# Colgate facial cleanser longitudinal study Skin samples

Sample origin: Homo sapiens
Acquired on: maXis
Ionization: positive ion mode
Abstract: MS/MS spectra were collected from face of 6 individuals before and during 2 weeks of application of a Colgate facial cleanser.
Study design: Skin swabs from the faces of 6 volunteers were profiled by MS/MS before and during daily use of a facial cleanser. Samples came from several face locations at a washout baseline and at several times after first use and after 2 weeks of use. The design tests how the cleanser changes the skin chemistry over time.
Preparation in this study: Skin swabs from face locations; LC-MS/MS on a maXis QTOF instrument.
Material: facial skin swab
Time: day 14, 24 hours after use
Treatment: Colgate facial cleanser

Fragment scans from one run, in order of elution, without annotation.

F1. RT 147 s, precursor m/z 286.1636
strong (>30%): 172.0605 213.1136 286.1663
medium (5-30%): 145.0458 172.1188 173.0612 179.1443 185.1157 193.0860 195.1049 196.1041 206.1185 225.2267 237.0236 240.1685 257.2147 269.2524 270.1429 284.1474 284.1702
weak (<5%): 119.8734 172.1653 211.0849 211.2320

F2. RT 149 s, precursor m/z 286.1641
strong (>30%): 172.0599 286.1618
medium (5-30%): 85.0629 127.1185 144.0627 167.1388 173.0625 174.0747 186.0867 194.0762 214.1821 220.2141 224.1720 240.1644 241.1664 243.2385 244.2344 253.1835 257.2489 267.1535 267.2676 269.1083 271.2125 281.0536 284.1549 284.2962
weak (<5%): 211.0944

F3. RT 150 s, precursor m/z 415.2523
strong (>30%): 415.2575
medium (5-30%): 133.0888 162.1103 175.0762 177.1124 195.1204 206.0636 209.1017 221.1380 225.0414 253.1792 265.1188 299.1359 301.0581 321.0966 323.1708 327.1978 332.1525 333.1839 334.1169 371.2354 372.2244 399.1705
weak (<5%): 237.0045 380.8380

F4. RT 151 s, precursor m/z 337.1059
strong (>30%): 337.1054
medium (5-30%): 155.0835 157.9738 181.0476 219.0115 239.1606 259.1237 265.0145 273.2553 277.2059 279.0800 287.1577 299.1973 309.0981 314.1372 314.2021 317.1228 318.1746 327.2200
weak (<5%): 277.1035 277.1322 285.9144 334.8142

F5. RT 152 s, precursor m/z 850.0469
strong (>30%): 808.0009 850.0458
medium (5-30%): 236.9588 451.9492 543.9543 563.9633 675.9882 809.0052
weak (<5%): 175.9841 233.0795 267.0114 299.9285 317.9387 319.9337 386.9088 431.9482 445.9839 451.0976 452.9234 463.1592 468.2308 472.9314 503.9459 515.1258 521.9570 593.1912 693.9785 695.9360

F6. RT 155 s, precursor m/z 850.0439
strong (>30%): 808.0041 850.0480
medium (5-30%): 176.1020 236.9575 359.9435 431.9408 451.9618 460.9893 471.9578 523.9570 543.9571 675.9802 809.0031
weak (<5%): 227.0030 245.9376 250.1158 287.9961 297.1247 299.9414 307.9760 319.9479 351.1117 388.9890 519.1416 563.9999 575.2275 655.9639 810.0149

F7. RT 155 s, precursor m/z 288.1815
strong (>30%): 174.0738 213.1072 242.1770 288.1837
medium (5-30%): 82.0645 107.0672 111.0432 128.0652 135.0407 139.0383 163.0357 177.0906 214.1127 223.1612 244.0218 245.0720 271.0626 273.0361 277.0926 286.2766
weak (<5%): 145.0462 151.0757 235.8760 271.1660

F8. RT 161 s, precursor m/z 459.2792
strong (>30%): 459.2843
medium (5-30%): 89.0610 133.0888 135.0932 177.1124 178.1132 199.0708 216.1338 219.1248 239.1511 251.1052 371.2247 405.2483
weak (<5%): 143.0421 175.0988 192.1007 203.0744 221.1358 237.1032 240.1305 247.1100 257.1353 265.1632 269.1542 302.1679 327.1929 415.2528 440.2563

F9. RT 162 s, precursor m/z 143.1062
strong (>30%): 97.0975 125.0971 143.1084
medium (5-30%): 83.0813 98.0994 98.9754

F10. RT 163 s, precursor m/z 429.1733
strong (>30%): 251.1271
medium (5-30%): 101.0543 125.0258 172.9796 173.0965 179.0499 181.0845 183.0890 189.0909 193.0461 201.0962 207.1055 221.1177 222.0405 222.1166 232.0291 233.1240 251.0267 252.1285 253.8437 257.0802 259.0827 267.1571 394.0476 411.1079 427.1497 427.2679 429.1794

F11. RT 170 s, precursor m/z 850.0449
strong (>30%): 807.9969
medium (5-30%): 221.9489 299.9324 307.1496 391.9406 543.9550 563.9749 583.9851 656.0034 675.9810 809.0131 850.0501
weak (<5%): 175.9921 181.0474 227.1058 228.9066 254.9543 267.1194 337.9564 353.1167 368.1794 411.9410 428.1762 459.9525 503.1858 575.2268 655.9532 847.4142

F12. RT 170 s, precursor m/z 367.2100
strong (>30%): 367.2152
medium (5-30%): 126.1013 159.0814 181.0629 199.0882 205.1289 209.1407 218.1282 236.1471 239.0786 246.1707 247.1427 249.1133 270.1198 290.1372 313.1827 321.2217 326.0262 329.1723 331.1731 332.1637 339.1827 348.1909 349.2038 352.1768 361.2224 365.1409 365.1966

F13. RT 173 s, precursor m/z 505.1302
strong (>30%): 209.1523 505.1368
medium (5-30%): 107.0850 133.1072 151.0381 163.0795 177.1640 191.0708 200.0633 210.1589 213.1877 219.1009 250.1177 267.0782 267.1676 284.1644 287.1158 302.1089 305.1366 341.1298 345.2566 390.1559 438.2266 443.1511 444.1182 444.1738 488.2886 502.2962

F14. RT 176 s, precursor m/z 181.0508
strong (>30%): 181.0514
medium (5-30%): 121.1033 123.0347 125.0587 129.9782 135.0808 157.9727 163.1472
weak (<5%): 126.0739

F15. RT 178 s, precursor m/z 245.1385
strong (>30%): 245.1412
medium (5-30%): 125.0956 189.1167 227.1237
weak (<5%): 91.0542 97.1028 109.1046 126.0978 153.0932 159.0654 163.1173 169.0831 169.1529 181.1253 189.1427 190.1107 191.1089 224.2045 228.1367

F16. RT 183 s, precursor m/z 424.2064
strong (>30%): 167.0696 193.0848
medium (5-30%): 107.0417 127.0401 157.0741 163.0710 168.0706 177.0950 180.0704 183.0584 191.0727 204.0772 217.0868 218.0941 219.1358 220.0885 233.1304 251.1303 355.1552 357.1650 359.2080 379.1729 379.2388 380.1934 387.1812 388.1895 405.1894 422.2109

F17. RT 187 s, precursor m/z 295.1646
strong (>30%): 91.0560 95.0854 107.0536 121.0395 125.0963 128.1147 139.1088 152.0799 184.0753 191.1143 205.0011 227.0303 229.1593 237.2266 239.1435 249.1522 277.1490 277.2145 281.0833
medium (5-30%): 127.0312 147.1081 159.1195 169.0504 169.1275 211.0938 285.2898

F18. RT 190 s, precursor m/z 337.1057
strong (>30%): 335.1813 337.1081
medium (5-30%): 128.0759 167.0698 189.1366 206.1399 259.1227 277.1361 281.0751 292.1622 317.2047 318.1605 321.1781
weak (<5%): 168.0600 236.0934 248.0524 287.9211

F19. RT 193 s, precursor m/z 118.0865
strong (>30%): 118.0879
medium (5-30%): 112.6478

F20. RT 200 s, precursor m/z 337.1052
strong (>30%): 335.1849 337.1074
medium (5-30%): 117.0815 130.0665 172.1026 177.0874 181.0850 204.1015 221.0850 223.0797 277.1186 302.1752 303.1570 309.1219 318.9252 320.2838
weak (<5%): 165.0216 176.0744 185.1307 191.1058 215.0157 221.2421 257.1377 259.1544 318.1544 319.1870 319.2757 321.1754

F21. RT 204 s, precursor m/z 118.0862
strong (>30%): 118.0859
medium (5-30%): 80.9404

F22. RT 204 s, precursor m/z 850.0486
strong (>30%): 808.0032 850.0497
medium (5-30%): 245.9351 247.9326 261.0742 319.9387 431.9490 655.9728 675.9796 809.0029
weak (<5%): 212.9156 227.9346 277.1261 285.0749 288.9351 299.9222 339.2406 352.2195 395.2230 411.9386 435.2675 449.2548 523.3085 543.9485 548.9573 635.9713 644.2067 809.9875

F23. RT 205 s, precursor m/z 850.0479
strong (>30%): 808.0008 850.0463
medium (5-30%): 167.0756 227.0862 227.9243 235.9809 256.9587 287.1642 299.9292 352.9865 359.9498 397.0976 411.9428 487.1383 543.9638 558.1271 564.9705 592.2986 655.9655 656.9625 675.9854 676.9975 809.0015
weak (<5%): 317.1068 339.9394 421.2293 452.1887 541.9788

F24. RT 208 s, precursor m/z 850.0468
strong (>30%): 807.9982
medium (5-30%): 339.9376 675.9811 809.0021 810.0155 850.0524
weak (<5%): 143.1043 160.9906 175.9888 205.0513 221.9478 234.9579 246.9186 256.0433 261.1545 261.9687 320.9106 345.1617 356.2334 361.1233 377.1917 431.9512 446.1428 513.1630 543.9631 676.9716 717.0969 793.2747

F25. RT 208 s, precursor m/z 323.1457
strong (>30%): 323.1467
medium (5-30%): 137.0630 139.1080 143.1106 157.0952 159.0871 159.1221 181.0496 183.1188 191.1094 203.1369 207.0896 207.1393 208.1050 243.1419 247.1295 264.1672 265.1753 265.2466 276.1892 283.2661 295.1272 307.1941 321.1208 321.1703 321.2020
weak (<5%): 167.1066 244.1492

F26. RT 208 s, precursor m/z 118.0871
strong (>30%): 118.0859
medium (5-30%): 99.9475

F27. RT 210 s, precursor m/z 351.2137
strong (>30%): 351.2118
medium (5-30%): 127.0801 133.1048 141.0915 174.0602 251.1192 267.1997 307.1779 315.1644 333.1920 334.2094 335.2150
weak (<5%): 97.0643 129.0516 149.0988 168.0686 175.0609 175.1414 199.0413 271.1417 285.1787 289.1410 311.1965 314.1343 315.1970 327.1068 349.2042 349.2637

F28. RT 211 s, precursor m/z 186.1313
strong (>30%): 81.0674 93.0695 121.0989 139.1108 181.1222 186.1302
medium (5-30%): 79.0208 106.1215 128.9479 145.0994 162.1005 163.1090 181.0948

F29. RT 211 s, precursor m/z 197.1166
strong (>30%): 99.0444 140.0412 197.1180
medium (5-30%): 96.0879 151.0360 169.1221 172.9770

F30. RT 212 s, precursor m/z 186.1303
strong (>30%): 93.0703 145.0875 163.1170 167.1113 181.1246 186.1293
medium (5-30%): 97.0596 122.1056 146.1113 165.1082 169.0832 177.0570 179.1080 181.9762

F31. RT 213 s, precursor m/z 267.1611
strong (>30%): 267.1596
medium (5-30%): 91.0548 145.1005 164.0176 187.1477 191.1071 197.1196 227.0558 249.0243 249.1404 265.2200
weak (<5%): 78.9455 151.0721 265.1414

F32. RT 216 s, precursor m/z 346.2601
strong (>30%): 346.2557
medium (5-30%): 127.1061 137.0929 138.0185 143.1230 151.1519 155.1030 165.0925 165.1247 171.1009 173.1177 177.0920 179.0746 179.1047 184.0721 212.1389 221.1234 223.1342 245.0650 257.2507 277.1857 284.1855 292.2025 297.0342 309.1789 311.1837 328.1931 328.2584

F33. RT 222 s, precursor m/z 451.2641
strong (>30%): 449.2496 451.2683
medium (5-30%): 125.0992 183.1052 191.1046 220.0919 221.1314 233.1523 245.1171 251.1206 259.1091 268.1667 269.2099 335.1838 391.2003 415.2701 417.2776 433.2624 435.2489 437.2011
weak (<5%): 167.1044 184.1403 227.1225 328.1725 347.1503 357.2166 405.2257 417.2392

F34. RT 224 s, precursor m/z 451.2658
strong (>30%): 449.2493 451.2671
medium (5-30%): 139.1145 153.0905 177.0839 217.0732 251.1197 258.1414 351.1422 379.2035 387.1202 391.2073 393.2295 398.2025 405.2126 413.2150 417.2572 431.2242 432.2159 433.2511 449.2100
weak (<5%): 131.0686 173.1170 326.1785 373.1100 383.0568 417.3016 435.2367

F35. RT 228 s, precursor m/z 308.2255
strong (>30%): 308.2217
medium (5-30%): 117.0945 125.0541 159.1169 165.0934 183.1094 189.0884 193.1593 195.0502 201.1710 233.1128 235.0658 251.1614 253.1602 277.0819 279.1685 287.0626 290.2099 291.2143
weak (<5%): 144.9333 166.0576 168.8251 263.2543

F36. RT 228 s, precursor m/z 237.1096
strong (>30%): 237.1116
medium (5-30%): 123.1180 142.9803 191.0204 231.0766
weak (<5%): 115.1496

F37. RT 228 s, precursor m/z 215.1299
strong (>30%): 123.0835 151.0771 169.0808 197.1138 198.1740 199.1684
medium (5-30%): 93.0711 125.0033 187.0983

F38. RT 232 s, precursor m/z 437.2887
strong (>30%): 418.2701 435.2639
medium (5-30%): 85.0608 95.0500 153.0849 167.0727 169.0895 173.1009 193.0894 209.0760 210.1075 211.1461 235.0792 251.1308 255.1607 261.1494 263.1813 294.2246 317.1506 317.2032 331.2134 349.1935 417.0753 417.2515 418.2235 419.2710 422.2517 435.1918

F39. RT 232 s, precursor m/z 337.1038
strong (>30%): 335.1806 337.0992
medium (5-30%): 107.0843 155.0706 183.0710 193.1247 207.0999 207.1431 236.0955 239.0932 239.1477 245.1641 250.0607 250.1041 253.0648 255.0378 259.1693 273.1932 277.0607 277.1534 290.1657 293.1542 295.1825 319.1818 321.1535 335.2378 335.2627
weak (<5%): 139.0673

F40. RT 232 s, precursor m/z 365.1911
strong (>30%): 167.0697 363.2149 365.1942
medium (5-30%): 99.0428 106.0393 109.0622 157.1022 169.1006 177.1235 193.0848 199.0599 204.0854 207.1402 225.1058 241.1552 242.0558 251.1587 265.1451 269.1587 281.1349 293.1751 299.0320 320.2315 333.1358 345.1289 345.1911 347.1285 363.1472

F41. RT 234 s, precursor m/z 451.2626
strong (>30%): 251.1617 449.2530 451.2666
medium (5-30%): 128.0760 149.0482 171.1132 173.1109 190.1355 192.1510 202.1255 226.1261 231.1304 235.0875 237.1104 247.0953 253.1824 261.0721 267.0698 291.1562 291.1992 310.2159 335.1833 343.1075 387.1245 391.2296 409.0603 434.2059 449.2152

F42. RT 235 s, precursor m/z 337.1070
strong (>30%): 335.2213 337.1082
medium (5-30%): 109.0988 155.0961 173.0940 193.1547 195.1311 215.0273 217.1684 222.0854 237.0954 238.1546 245.1123 267.1746 273.1453 273.2100 277.1774 294.2450 299.1569 302.2103 303.1615 317.2087 318.1382 335.1001 335.1426 335.1805
weak (<5%): 276.0302

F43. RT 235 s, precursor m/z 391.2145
strong (>30%): 109.0682 123.0453 147.0463 158.0899 193.1271 203.1300 207.1010 209.0796 213.1153 221.1484 227.1206 231.1236 245.1346 257.1369 265.1435 281.1847 311.1940 347.2000 356.2337 373.2363 389.1941
medium (5-30%): 207.1421 259.1255 335.2206 351.2280 370.1776 372.1975 375.2102

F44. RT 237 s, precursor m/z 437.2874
strong (>30%): 435.2696 437.2859
medium (5-30%): 125.0983 139.0520 153.0988 168.0792 181.0866 183.0964 183.1226 191.0757 192.0880 196.1081 206.1165 263.0566 277.1476 277.1773 281.1959 320.1461 340.1517 361.1506 395.2083 399.2565 409.0862 417.2395 418.2286 419.2685 421.2610 435.1942

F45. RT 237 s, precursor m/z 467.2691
strong (>30%): 465.2473 467.2743
medium (5-30%): 109.0682 121.0379 139.0482 163.1147 167.1095 175.1167 177.1140 185.0812 203.1113 224.0149 243.1231 245.1367 269.1746 283.1440 287.0760 294.1347 307.1475 379.2007 407.2104 423.2378 432.2507 435.2185 447.0906 447.1961 451.2964 465.2882

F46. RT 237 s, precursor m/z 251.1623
strong (>30%): 251.1639
medium (5-30%): 115.1133 128.8830 190.1321 223.1433 233.1530
weak (<5%): 86.0830

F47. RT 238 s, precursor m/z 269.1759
strong (>30%): 269.1778
medium (5-30%): 92.0585 109.1000 124.1210 131.0649 151.0733 158.1152 172.0583 173.1277 177.1275 179.1478 195.1418 209.1844 210.1902 211.2071 215.1506 221.0860 251.1701 251.2040
weak (<5%): 134.1711 139.1071 153.1244 159.1166 165.0801 178.1258 222.0103 228.2374 253.1764

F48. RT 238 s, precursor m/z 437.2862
strong (>30%): 437.2904
medium (5-30%): 435.2374 435.2728
weak (<5%): 121.0971 123.0475 162.0675 163.0774 165.1008 171.1152 183.1370 225.1535 235.1651 241.0960 250.1622 251.2063 277.1833 278.1580 281.1349 281.1847 285.1177 288.1642 291.1537 318.1601 325.1894 375.1797 376.0839 417.2956 422.2811

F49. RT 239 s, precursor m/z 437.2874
strong (>30%): 437.2902
medium (5-30%): 178.0899 296.1800 394.1855 435.2748
weak (<5%): 87.0454 97.0665 98.0851 117.0688 139.0723 143.0603 168.0715 173.1298 196.1206 205.1158 209.1597 257.0849 292.1975 293.1380 300.1204 351.1855 364.2094 375.1216 383.2286 403.1406 403.2415 419.2679 419.2948

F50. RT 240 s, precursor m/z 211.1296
strong (>30%): 99.0436 123.0818 151.0378 177.0920 183.0976 211.1331
medium (5-30%): 105.0283 118.0368 119.0842 135.1150 147.0859 153.0914 155.1440 193.1219 198.1880

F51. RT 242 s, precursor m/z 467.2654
strong (>30%): 467.2676
medium (5-30%): 109.0991 123.0403 143.1065 179.1133 181.0863 183.0946 203.1521 205.0500 209.1547 235.0719 245.1432 247.2150 251.1229 252.1302 257.1874 261.1137 261.1471 279.2244 293.1067 293.1398 309.1754 319.1723 351.1715 399.2598 447.2279 449.2667 465.2727
